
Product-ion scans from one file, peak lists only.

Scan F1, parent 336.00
54.000 | 4443
70.000 | 4443
100.000 | 10000
286.000 | 3889
